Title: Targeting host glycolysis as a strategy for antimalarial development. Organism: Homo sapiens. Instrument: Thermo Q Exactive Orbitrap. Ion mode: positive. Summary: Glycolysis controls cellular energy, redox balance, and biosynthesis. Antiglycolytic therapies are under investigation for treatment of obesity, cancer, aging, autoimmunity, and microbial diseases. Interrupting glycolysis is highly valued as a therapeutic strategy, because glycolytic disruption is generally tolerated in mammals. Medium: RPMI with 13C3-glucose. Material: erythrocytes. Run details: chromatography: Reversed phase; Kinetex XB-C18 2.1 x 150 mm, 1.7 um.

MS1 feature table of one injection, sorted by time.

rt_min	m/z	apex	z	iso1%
0.81	111.985	8.7e4	-	-
0.81	236.957	7.2e4	-	-
0.81	162.949	7.2e4	-	-
0.81	166.050	7.0e4	-	-
0.81	308.091	7.0e4	-	-
0.81	307.083	6.8e4	-	-
0.81	171.113	6.2e4	-	-
0.81	154.061	5.7e4	-	-
0.81	225.911	5.7e4	-	-
0.81	243.922	5.7e4	-	-
0.81	175.108	5.2e4	-	-
0.83	163.965	2.3e5	-	-
0.83	140.996	2.0e5	-	-
0.83	238.928	1.5e5	-	-
0.83	275.889	1.4e5	-	-
0.83	112.967	1.2e5	-	-
0.83	236.939	1.2e5	-	-
0.83	179.972	1.1e5	-	-
0.83	227.983	1.1e5	-	-
0.83	171.102	9.0e4	-	-
0.83	142.991	8.4e4	-	-
0.83	266.233	7.7e4	-	-
0.83	217.003	7.2e4	-	-
0.83	188.979	7.0e4	-	-
0.83	114.967	6.8e4	-	-
0.83	259.894	6.3e4	-	-
0.83	223.169	5.6e4	-	-
0.83	96.962	5.1e4	-	-
0.84	258.887	1.4e5	-	-
0.84	241.884	7.3e4	-	-
0.84	174.977	6.7e4	-	-
0.84	173.117	6.4e4	-	-
0.86	90.508	1.3e5	-	-
0.86	122.547	1.2e5	-	-
0.86	101.509	1.0e5	-	-
0.86	139.018	7.5e4	-	-
0.86	111.522	6.3e4	-	-
0.86	91.505	5.7e4	-	-
0.87	159.962	1.0e5	-	-
0.87	131.534	8.0e4	-	-
